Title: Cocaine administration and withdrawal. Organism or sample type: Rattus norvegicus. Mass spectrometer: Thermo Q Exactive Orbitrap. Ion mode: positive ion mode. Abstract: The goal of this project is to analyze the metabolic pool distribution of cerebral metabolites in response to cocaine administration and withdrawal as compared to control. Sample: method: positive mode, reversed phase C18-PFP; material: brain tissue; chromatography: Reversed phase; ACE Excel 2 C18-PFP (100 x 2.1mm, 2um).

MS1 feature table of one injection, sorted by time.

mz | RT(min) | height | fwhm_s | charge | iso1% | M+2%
670.3 | 4.64 | 2.4e4 | 3 | - | - | -
550.2 | 4.64 | 5.3e4 | 3 | - | - | -
541.7 | 4.64 | 3.7e4 | 3 | - | - | -
557.4 | 4.64 | 2.9e4 | 2 | - | - | -
987.1 | 4.64 | 2.6e4 | 3 | - | - | -
907.5 | 4.64 | 2.5e4 | 4 | - | - | -
559.0 | 4.65 | 7.6e4 | 3 | 1 | 48 | 18
205.2 | 4.65 | 4.6e4 | 6 | - | - | -
560.8 | 4.65 | 3.3e4 | 2 | 1 | 48 | -
934.2 | 4.65 | 2.8e4 | 3 | - | - | -
554.0 | 4.65 | 2.6e4 | 2 | - | - | -
536.4 | 4.65 | 2.4e4 | 4 | - | - | -
568.2 | 4.66 | 6.5e4 | 3 | - | - | -
716.1 | 4.66 | 3.2e4 | 2 | - | - | -
204.2 | 4.67 | 7.0e4 | 20 | - | - | -
576.7 | 4.67 | 6.4e4 | 2 | - | - | -
577.7 | 4.67 | 5.4e4 | 2 | - | - | -
567.8 | 4.67 | 4.3e4 | 3 | - | - | -
593.8 | 4.67 | 3.9e4 | 3 | - | - | -
863.8 | 4.67 | 2.9e4 | 3 | - | - | -
592.6 | 4.67 | 4.1e4 | 3 | - | - | -
587.3 | 4.67 | 3.6e4 | 2 | - | - | -
571.7 | 4.67 | 2.7e4 | 4 | - | - | -
596.3 | 4.67 | 2.5e4 | 2 | - | - | -
580.5 | 4.68 | 6.1e4 | 2 | - | - | -
594.6 | 4.69 | 6.3e4 | 2 | - | - | -
589.2 | 4.69 | 4.4e4 | 2 | 1 | 59 | -
584.5 | 4.69 | 4.0e4 | 2 | - | - | -
598.1 | 4.69 | 3.4e4 | 3 | - | - | -
499.0 | 4.69 | 3.2e4 | 2 | - | - | -
591.2 | 4.69 | 2.8e4 | 2 | - | - | -
599.9 | 4.69 | 2.7e4 | 2 | - | - | -
255.4 | 4.69 | 7.4e4 | 3 | - | - | -
595.2 | 4.69 | 5.9e4 | 2 | - | - | -
611.6 | 4.69 | 5.8e4 | 3 | - | - | -
261.2 | 4.69 | 4.6e4 | 2 | - | - | -
618.3 | 4.69 | 4.5e4 | 3 | - | - | -
604.1 | 4.69 | 4.1e4 | 2 | - | - | -
512.8 | 4.69 | 3.6e4 | 3 | - | - | -
605.0 | 4.69 | 3.4e4 | 2 | - | - | -
609.5 | 4.69 | 3.4e4 | 3 | - | - | -
316.2 | 4.69 | 2.9e4 | 2 | - | - | -
918.7 | 4.69 | 2.9e4 | 5 | - | - | -
951.2 | 4.69 | 2.8e4 | 3 | - | - | -
892.2 | 4.69 | 2.7e4 | 2 | - | - | -
761.6 | 4.69 | 2.7e4 | 2 | - | - | -
270.3 | 4.69 | 2.5e4 | 3 | - | - | -
613.0 | 4.70 | 5.8e4 | 2 | 1 | 47 | -
621.5 | 4.70 | 5.4e4 | 2 | 1 | 55 | -
603.0 | 4.70 | 4.9e4 | 3 | - | - | -
206.9 | 4.70 | 4.7e4 | 11 | - | - | -
495.7 | 4.70 | 4.3e4 | 2 | - | - | -
610.3 | 4.70 | 3.8e4 | 2 | - | - | -
146.2 | 4.70 | 3.1e4 | 32 | - | - | -
620.5 | 4.71 | 4.7e4 | 1 | - | - | -
260.0 | 4.71 | 3.8e4 | 3 | - | - | -
619.4 | 4.71 | 3.6e4 | 2 | - | - | -
517.6 | 4.71 | 2.7e4 | 2 | - | - | -
521.5 | 4.71 | 2.5e4 | 3 | - | - | -
623.4 | 4.71 | 2.4e4 | 2 | - | - | -
975.0 | 4.71 | 6.8e4 | 5 | - | - | -
629.5 | 4.71 | 6.1e4 | 2 | 1 | 62 | -
871.3 | 4.71 | 5.6e4 | 4 | - | - | -
131.4 | 4.71 | 3.4e4 | 4 | - | - | -
536.2 | 4.71 | 3.2e4 | 2 | - | - | -
631.5 | 4.71 | 3.0e4 | 2 | - | - | -
793.3 | 4.71 | 2.7e4 | 3 | 1 | 68 | -
204.9 | 4.72 | 6.5e4 | 6 | - | - | -
638.7 | 4.72 | 6.1e4 | 3 | - | - | -
524.6 | 4.72 | 3.8e4 | 1 | 1 | 38 | -
534.7 | 4.72 | 3.4e4 | 2 | - | - | -
527.9 | 4.72 | 3.2e4 | 3 | - | - | -
635.0 | 4.72 | 3.1e4 | 3 | - | - | -
647.9 | 4.72 | 3.0e4 | 2 | - | - | -
624.4 | 4.72 | 2.6e4 | 3 | - | - | -
533.7 | 4.72 | 2.6e4 | 3 | - | - | -
633.4 | 4.72 | 2.6e4 | 2 | 1 | 29 | -
401.5 | 4.73 | 5.8e4 | 2 | - | - | -
550.3 | 4.73 | 4.6e4 | 3 | - | - | -
535.2 | 4.73 | 3.6e4 | 3 | - | - | -
542.1 | 4.73 | 3.5e4 | 3 | - | - | -
207.1 | 4.73 | 2.5e4 | 3 | - | - | -
395.4 | 4.74 | 7.4e4 | 3 | - | - | -
655.8 | 4.74 | 5.2e4 | 2 | - | - | -
379.2 | 4.74 | 4.8e4 | 2 | 1 | 24 | 22
656.9 | 4.74 | 3.8e4 | 3 | - | - | -
657.9 | 4.74 | 3.6e4 | 2 | - | - | -
539.6 | 4.74 | 3.5e4 | 3 | - | - | -
543.1 | 4.74 | 3.3e4 | 3 | - | - | -
556.7 | 4.74 | 2.7e4 | 3 | - | - | -
535.8 | 4.74 | 2.7e4 | 2 | - | - | -
538.2 | 4.74 | 2.4e4 | 4 | - | - | -
565.0 | 4.74 | 3.9e4 | 2 | - | - | -
557.2 | 4.74 | 3.7e4 | 3 | - | - | -
564.2 | 4.74 | 3.5e4 | 2 | - | - | -
213.0 | 4.74 | 3.4e4 | 6 | - | - | -
561.4 | 4.74 | 3.3e4 | 2 | - | - | -
934.7 | 4.75 | 4.8e4 | 3 | - | - | -
228.2 | 4.76 | 6.5e4 | 3 | - | - | -
674.3 | 4.76 | 3.6e4 | 3 | 1 | 63 | -
245.2 | 4.76 | 3.4e4 | 2 | - | - | -
979.6 | 4.76 | 2.5e4 | 2 | - | - | -
995.0 | 4.76 | 6.0e4 | 3 | - | - | -
977.0 | 4.76 | 5.6e4 | 1 | - | - | -
996.3 | 4.76 | 2.4e4 | 3 | - | - | -
204.2 | 4.77 | 5.8e4 | 7 | - | - | -
842.3 | 4.77 | 3.7e4 | 2 | - | - | -
442.1 | 4.77 | 2.4e4 | 4 | - | - | -
876.4 | 4.78 | 4.5e4 | 5 | - | - | -
959.2 | 4.79 | 9.5e4 | 5 | - | - | -
447.5 | 4.79 | 3.2e4 | 4 | - | - | -
179.3 | 4.79 | 2.6e4 | 4 | - | - | -
925.0 | 4.79 | 3.8e4 | 2 | - | - | -
194.1 | 4.79 | 3.4e4 | 7 | - | - | -
974.8 | 4.80 | 5.1e4 | 1 | - | - | -
970.7 | 4.80 | 4.0e4 | 5 | - | - | -
936.5 | 4.80 | 3.2e4 | 3 | - | - | -
871.0 | 4.81 | 9.7e4 | 2 | - | - | -
995.6 | 4.81 | 8.9e4 | 5 | - | - | -
956.3 | 4.81 | 7.7e4 | 3 | - | - | -
909.0 | 4.81 | 6.8e4 | 3 | 1 | 62 | -
209.2 | 4.81 | 2.6e4 | 6 | - | - | -
950.3 | 4.82 | 1.1e5 | 4 | - | - | -
913.3 | 4.82 | 8.5e4 | 4 | - | - | -
914.4 | 4.82 | 8.1e4 | 2 | - | - | -
897.0 | 4.82 | 7.7e4 | 3 | - | - | -
932.9 | 4.82 | 6.2e4 | 5 | - | - | -
984.2 | 4.82 | 6.0e4 | 2 | - | - | -
937.6 | 4.82 | 5.0e4 | 2 | - | - | -
922.1 | 4.82 | 4.1e4 | 4 | - | - | -
242.1 | 4.82 | 3.7e4 | 3 | - | - | -
915.9 | 4.82 | 3.3e4 | 4 | - | - | -
910.6 | 4.82 | 1.1e5 | 3 | - | - | -
969.6 | 4.82 | 9.9e4 | 2 | - | - | -
999.6 | 4.82 | 9.1e4 | 2 | - | - | -
934.3 | 4.82 | 8.6e4 | 2 | - | - | -
947.7 | 4.82 | 7.3e4 | 4 | - | - | -
901.5 | 4.82 | 7.0e4 | 2 | - | - | -
925.5 | 4.82 | 6.4e4 | 3 | - | - | -
960.0 | 4.82 | 6.2e4 | 3 | - | - | -
741.3 | 4.82 | 3.6e4 | 3 | - | - | -
899.4 | 4.82 | 3.4e4 | 3 | - | - | -
865.8 | 4.82 | 3.4e4 | 3 | - | - | -
247.3 | 4.82 | 2.9e4 | 6 | - | - | -
980.1 | 4.83 | 8.8e4 | 2 | - | - | -
954.6 | 4.83 | 7.4e4 | 3 | 1 | 90 | -
869.6 | 4.83 | 3.4e4 | 4 | - | - | -
219.1 | 4.83 | 3.2e4 | 3 | - | - | -
960.5 | 4.83 | 3.1e4 | 4 | - | - | -
212.2 | 4.83 | 2.6e4 | 9 | - | - | -
965.5 | 4.84 | 8.2e4 | 3 | - | - | -
867.2 | 4.84 | 4.8e4 | 3 | - | - | -
932.0 | 4.84 | 4.6e4 | 3 | - | - | -
887.7 | 4.84 | 4.0e4 | 4 | - | - | -
907.5 | 4.85 | 9.3e4 | 2 | 1 | 47 | -
944.6 | 4.85 | 7.7e4 | 5 | - | - | -
926.0 | 4.85 | 6.7e4 | 4 | - | - | -
890.5 | 4.85 | 6.5e4 | 2 | 1 | 87 | -
206.2 | 4.85 | 5.8e4 | 5 | - | - | -
927.9 | 4.85 | 5.6e4 | 3 | - | - | -
826.9 | 4.85 | 4.6e4 | 4 | - | - | -
992.6 | 4.85 | 4.0e4 | 4 | - | - | -
807.7 | 4.85 | 3.6e4 | 3 | - | - | -
497.9 | 4.85 | 3.6e4 | 3 | 1 | 41 | -
982.6 | 4.85 | 3.3e4 | 4 | - | - | -
828.8 | 4.85 | 2.5e4 | 3 | 1 | 66 | -
836.9 | 4.85 | 2.4e4 | 5 | - | - | -
200.9 | 4.85 | 8.8e4 | 6 | - | - | -
918.4 | 4.85 | 3.8e4 | 3 | - | - | -
725.8 | 4.85 | 3.0e4 | 4 | - | - | -
208.8 | 4.85 | 3.0e4 | 3 | - | - | -
963.2 | 4.86 | 3.6e4 | 3 | - | - | -
958.1 | 4.87 | 6.5e4 | 3 | - | - | -
901.4 | 4.87 | 4.2e4 | 2 | - | - | -
913.3 | 4.87 | 3.5e4 | 3 | - | - | -
942.9 | 4.88 | 8.4e4 | 3 | - | - | -
803.3 | 4.88 | 6.0e4 | 3 | - | - | -
881.7 | 4.88 | 3.3e4 | 2 | - | - | -
808.7 | 4.88 | 2.8e4 | 4 | - | - | -
851.9 | 4.88 | 5.0e4 | 6 | - | - | -
850.6 | 4.88 | 3.8e4 | 2 | - | - | -
351.6 | 4.88 | 3.0e4 | 4 | - | - | -
976.4 | 4.88 | 2.9e4 | 3 | - | - | -
987.4 | 4.89 | 5.2e4 | 4 | - | - | -
404.6 | 4.89 | 4.7e4 | 3 | - | - | -
297.7 | 4.89 | 3.8e4 | 3 | - | - | -
403.3 | 4.89 | 3.3e4 | 2 | - | - | -
984.6 | 4.89 | 3.2e4 | 4 | - | - | -
909.6 | 4.89 | 3.1e4 | 3 | - | - | -
329.2 | 4.89 | 2.7e4 | 4 | - | - | -
934.5 | 4.89 | 2.7e4 | 3 | - | - | -
284.3 | 4.89 | 2.5e4 | 3 | - | - | -
352.1 | 4.89 | 2.5e4 | 2 | - | - | -
278.0 | 4.89 | 2.4e4 | 3 | - | - | -
405.7 | 4.90 | 1.0e5 | 2 | - | - | -
262.8 | 4.90 | 8.9e4 | 5 | - | - | -
390.5 | 4.90 | 7.3e4 | 2 | - | - | -
374.2 | 4.90 | 7.2e4 | 3 | - | - | -
408.5 | 4.90 | 6.5e4 | 2 | - | - | -
293.1 | 4.90 | 5.2e4 | 5 | - | - | -
